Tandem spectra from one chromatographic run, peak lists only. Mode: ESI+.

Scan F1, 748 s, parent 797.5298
very strong, > 50 %: 184.073
strong, 15–50 %: 195.003; 339.291; 340.295; 459.250; 795.510; 797.529
medium, 4–15 %: 146.983; 794.598; 795.604

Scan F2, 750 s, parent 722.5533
very strong, > 50 %: 722.554
strong, 15–50 %: 184.073
medium, 4–15 %: 313.273
weak, ≤ 4 %: 521.455; 543.433; 585.484; 685.428; 720.574

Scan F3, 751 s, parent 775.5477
very strong, > 50 %: 184.074; 339.290
strong, 15–50 %: 340.292
medium, 4–15 %: 146.984; 185.074; 760.577; 771.523; 772.525; 772.619; 773.633

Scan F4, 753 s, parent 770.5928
very strong, > 50 %: 184.073
strong, 15–50 %: 313.273; 339.288
medium, 4–15 %: 146.981; 340.297; 433.233; 459.249; 760.584; 761.578; 768.583

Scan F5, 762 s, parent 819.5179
very strong, > 50 %: 184.073
strong, 15–50 %: 146.980; 185.075; 463.217; 627.530; 819.513
medium, 4–15 %: 339.287; 365.306; 628.543; 815.700

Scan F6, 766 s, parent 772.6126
very strong, > 50 %: 184.073
medium, 4–15 %: 146.980; 185.074; 195.005; 339.283; 341.306; 760.588; 770.508; 770.595; 772.605

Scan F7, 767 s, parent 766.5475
very strong, > 50 %: 577.516
strong, 15–50 %: 184.073; 578.521; 579.523; 623.499; 762.592
medium, 4–15 %: 313.270; 624.498; 763.591; 764.515

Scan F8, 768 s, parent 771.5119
very strong, > 50 %: 184.073; 195.004; 578.519; 771.511
strong, 15–50 %: 577.511; 579.521
medium, 4–15 %: 196.008; 198.975; 767.490; 768.566

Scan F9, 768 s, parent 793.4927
very strong, > 50 %: 184.074; 793.493
strong, 15–50 %: 146.980; 198.973; 339.288; 605.547; 606.545; 649.517; 655.554; 782.557

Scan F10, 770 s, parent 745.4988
very strong, > 50 %: 184.074; 195.003; 745.498
strong, 15–50 %: 552.505; 577.516
medium, 4–15 %: 133.100; 185.076; 551.500; 553.511; 603.536

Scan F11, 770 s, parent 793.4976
very strong, > 50 %: 184.073; 198.975; 605.551; 793.498
strong, 15–50 %: 339.289; 603.536; 649.517; 655.565; 790.543; 791.554

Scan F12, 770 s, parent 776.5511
very strong, > 50 %: 184.074
medium, 4–15 %: 125.001; 146.983; 195.002; 339.290; 772.521; 772.609; 773.523; 776.550
weak, ≤ 4 %: 774.634

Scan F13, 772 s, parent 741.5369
very strong, > 50 %: 551.503
strong, 15–50 %: 184.075; 552.509
medium, 4–15 %: 146.983; 195.002; 239.238; 313.274; 553.507; 599.502; 600.505

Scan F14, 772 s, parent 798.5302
very strong, > 50 %: 184.074
strong, 15–50 %: 146.981; 195.002; 655.566; 796.594; 798.537
medium, 4–15 %: 185.075; 657.575; 795.488; 795.606

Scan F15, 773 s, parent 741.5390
very strong, > 50 %: 551.501
strong, 15–50 %: 184.073; 552.499
medium, 4–15 %: 121.101; 123.115; 194.998; 239.239; 553.502; 599.497; 600.510

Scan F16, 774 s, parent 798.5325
very strong, > 50 %: 184.072
strong, 15–50 %: 195.002; 655.560; 796.590; 798.528
medium, 4–15 %: 185.075; 656.569; 782.555; 786.588; 787.603

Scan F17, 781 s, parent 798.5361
very strong, > 50 %: 184.074
strong, 15–50 %: 195.004; 655.562; 796.594; 796.613; 798.531
medium, 4–15 %: 198.976; 605.544; 656.566; 794.510

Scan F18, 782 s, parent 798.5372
very strong, > 50 %: 184.074; 195.004
strong, 15–50 %: 655.563; 796.593; 798.535
medium, 4–15 %: 146.981; 625.518; 656.570; 795.616; 796.646

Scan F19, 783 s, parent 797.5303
very strong, > 50 %: 184.073; 195.004; 797.530
strong, 15–50 %: 603.539; 604.539; 605.541; 655.565; 794.586
medium, 4–15 %: 176.996; 198.975

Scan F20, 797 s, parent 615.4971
very strong, > 50 %: 615.497
weak, ≤ 4 %: 314.276

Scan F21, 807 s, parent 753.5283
very strong, > 50 %: 184.073
medium, 4–15 %: 124.998; 146.983; 185.078; 750.518; 750.578; 751.585; 753.531
weak, ≤ 4 %: 551.490; 693.451

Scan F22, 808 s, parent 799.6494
very strong, > 50 %: 184.074
strong, 15–50 %: 146.981; 195.003; 786.600; 796.618; 797.524
medium, 4–15 %: 185.076; 461.260; 787.602; 796.533

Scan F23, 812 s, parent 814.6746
very strong, > 50 %: 184.073
strong, 15–50 %: 812.615
medium, 4–15 %: 125.000; 146.981; 185.074; 207.998; 808.591; 810.585; 811.499; 811.592

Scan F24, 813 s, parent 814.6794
very strong, > 50 %: 184.074
strong, 15–50 %: 812.614
medium, 4–15 %: 124.999; 185.076; 811.509; 811.599; 812.529
weak, ≤ 4 %: 760.600; 808.567; 810.596

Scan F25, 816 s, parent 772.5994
very strong, > 50 %: 184.073
strong, 15–50 %: 769.551; 772.609
medium, 4–15 %: 185.077; 195.002; 385.272; 390.271; 578.521; 627.520; 770.508

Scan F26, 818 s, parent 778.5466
very strong, > 50 %: 184.074
strong, 15–50 %: 146.982; 339.292; 341.306; 778.535
medium, 4–15 %: 185.080; 595.471; 599.516; 726.570; 776.548

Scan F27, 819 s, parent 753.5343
very strong, > 50 %: 184.074
medium, 4–15 %: 146.982; 363.292; 392.275; 565.514; 613.560; 666.474; 725.544; 749.539; 750.536

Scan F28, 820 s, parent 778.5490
very strong, > 50 %: 184.074
strong, 15–50 %: 146.983; 339.289; 341.308; 778.539
medium, 4–15 %: 342.305; 577.518; 591.538; 774.550; 776.533

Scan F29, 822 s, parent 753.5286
very strong, > 50 %: 184.074
medium, 4–15 %: 146.982; 163.145; 164.007; 185.078; 363.281; 569.449; 725.563; 750.545; 753.530

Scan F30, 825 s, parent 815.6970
very strong, > 50 %: 184.074
medium, 4–15 %: 146.983; 185.076; 207.997; 627.535; 811.608; 812.616; 813.614; 813.683; 815.704

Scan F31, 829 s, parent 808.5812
very strong, > 50 %: 146.981; 184.074; 808.582
strong, 15–50 %: 625.516; 806.568
medium, 4–15 %: 603.528; 604.537; 626.519; 749.510; 804.546

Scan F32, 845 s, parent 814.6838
very strong, > 50 %: 184.073
strong, 15–50 %: 812.612
medium, 4–15 %: 146.981; 185.077; 207.996; 812.542; 814.683
weak, ≤ 4 %: 125.002; 810.579; 811.601

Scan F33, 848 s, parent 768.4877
very strong, > 50 %: 184.072; 768.490
strong, 15–50 %: 167.979; 625.513
medium, 4–15 %: 120.967; 185.989; 626.525; 725.443; 765.526; 766.532

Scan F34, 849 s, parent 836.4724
very strong, > 50 %: 184.072
strong, 15–50 %: 768.487; 769.492; 832.577; 833.583; 834.513; 834.584; 836.480
medium, 4–15 %: 747.482; 748.484

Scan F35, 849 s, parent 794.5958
very strong, > 50 %: 184.073
strong, 15–50 %: 146.982; 605.545; 606.550; 607.552; 725.545; 794.596
medium, 4–15 %: 542.482; 726.551; 791.548

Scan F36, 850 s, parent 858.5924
very strong, > 50 %: 184.072
strong, 15–50 %: 725.551; 856.490; 858.596
medium, 4–15 %: 146.981; 463.215; 542.488; 769.473; 794.494; 855.557

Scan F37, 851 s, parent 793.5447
very strong, > 50 %: 184.074; 605.549; 606.553
strong, 15–50 %: 607.559; 666.479; 725.556; 790.558; 791.564; 793.546
medium, 4–15 %: 726.562

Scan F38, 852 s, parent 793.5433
very strong, > 50 %: 184.074; 605.550; 606.552
strong, 15–50 %: 542.492; 607.560; 725.555; 791.561
medium, 4–15 %: 352.282; 726.553; 790.561

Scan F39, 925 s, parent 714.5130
very strong, > 50 %: 184.073
medium, 4–15 %: 146.984; 576.512; 703.581

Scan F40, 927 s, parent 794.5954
very strong, > 50 %: 184.073
strong, 15–50 %: 185.075; 782.569
medium, 4–15 %: 125.000; 146.982; 542.491; 605.548; 783.568; 792.590; 794.596

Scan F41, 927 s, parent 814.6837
very strong, > 50 %: 184.074
medium, 4–15 %: 146.981; 185.076; 808.563; 810.593; 811.604; 812.553; 812.612; 814.681
weak, ≤ 4 %: 186.081

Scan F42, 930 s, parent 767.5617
very strong, > 50 %: 184.073
strong, 15–50 %: 185.074; 725.559
medium, 4–15 %: 146.985; 542.493; 583.470; 625.526; 626.529; 730.533; 745.490

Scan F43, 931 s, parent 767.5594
very strong, > 50 %: 184.074
medium, 4–15 %: 125.002; 146.980; 185.074; 186.079; 542.491; 621.494; 625.523; 725.555; 726.563

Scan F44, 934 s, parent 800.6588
very strong, > 50 %: 184.073; 621.485
strong, 15–50 %: 146.982; 185.074; 599.501
medium, 4–15 %: 313.269; 622.488; 745.486; 798.637; 800.665

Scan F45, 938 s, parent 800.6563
very strong, > 50 %: 146.983; 184.074
strong, 15–50 %: 599.499; 621.484; 745.477
medium, 4–15 %: 185.079; 313.274; 796.615; 797.619; 800.667

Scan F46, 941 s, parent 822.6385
very strong, > 50 %: 184.074
strong, 15–50 %: 822.635
medium, 4–15 %: 146.984; 185.074; 756.553; 819.600; 820.518; 820.617

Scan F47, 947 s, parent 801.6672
very strong, > 50 %: 146.982; 184.073; 621.483
strong, 15–50 %: 599.503; 622.483; 745.481
medium, 4–15 %: 185.075; 313.273; 746.479; 797.627

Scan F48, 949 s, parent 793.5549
very strong, > 50 %: 184.073
strong, 15–50 %: 782.563
medium, 4–15 %: 146.981; 185.076; 605.545; 606.547; 621.483; 783.569; 790.563; 791.570

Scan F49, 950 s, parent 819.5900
very strong, > 50 %: 184.073
medium, 4–15 %: 124.999; 146.981; 185.077; 804.549; 805.543; 816.586; 816.695; 817.572; 819.590

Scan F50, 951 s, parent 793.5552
very strong, > 50 %: 184.073
strong, 15–50 %: 782.564
medium, 4–15 %: 185.076; 605.546; 606.548; 621.479; 746.475; 783.566; 790.561; 791.568

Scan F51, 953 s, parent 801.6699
very strong, > 50 %: 146.982; 184.073; 621.482
strong, 15–50 %: 313.273; 599.500; 622.495
medium, 4–15 %: 600.505; 745.475; 782.560; 799.667

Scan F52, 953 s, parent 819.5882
very strong, > 50 %: 184.073
medium, 4–15 %: 185.078; 648.495; 772.494; 804.545; 805.544; 808.573; 816.600; 816.712; 817.581

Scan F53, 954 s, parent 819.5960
very strong, > 50 %: 184.074
medium, 4–15 %: 146.981; 647.510; 804.550; 805.556; 808.582; 809.594; 816.583; 816.689; 817.591

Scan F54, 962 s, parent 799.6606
very strong, > 50 %: 184.073
strong, 15–50 %: 146.980; 185.077; 796.618
medium, 4–15 %: 125.000; 728.523; 729.521; 797.504; 797.616; 799.658

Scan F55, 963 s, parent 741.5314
very strong, > 50 %: 184.073
strong, 15–50 %: 146.983; 601.518; 728.517
medium, 4–15 %: 545.440; 602.521; 669.448; 695.460; 729.529; 732.554

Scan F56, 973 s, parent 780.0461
very strong, > 50 %: 184.075
medium, 4–15 %: 185.076
weak, ≤ 4 %: 125.001; 146.982

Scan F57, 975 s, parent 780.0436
very strong, > 50 %: 184.074
medium, 4–15 %: 146.982
weak, ≤ 4 %: 124.999; 185.077; 754.536

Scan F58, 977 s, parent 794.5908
very strong, > 50 %: 184.073
strong, 15–50 %: 605.546; 606.553; 792.588
medium, 4–15 %: 146.981; 185.076; 339.296; 607.558; 754.531; 794.601

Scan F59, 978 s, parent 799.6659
very strong, > 50 %: 184.073
strong, 15–50 %: 195.003; 796.621; 797.616
medium, 4–15 %: 146.983; 185.078; 606.551; 729.523; 796.515; 797.519

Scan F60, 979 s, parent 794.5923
very strong, > 50 %: 184.073
strong, 15–50 %: 605.545; 606.551; 792.581
medium, 4–15 %: 146.981; 185.081; 607.556; 754.528; 794.599
weak, ≤ 4 %: 790.543

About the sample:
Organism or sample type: Homo sapiens
MS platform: maXis
Preparation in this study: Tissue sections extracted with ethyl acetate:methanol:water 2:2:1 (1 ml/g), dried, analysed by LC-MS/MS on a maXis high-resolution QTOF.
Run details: extract: ethyl acetate:methanol:water 2:2:1; clinical group: cystic fibrosis; material: lung tissue
Study: Cystic Fibrosis Human lung tissue
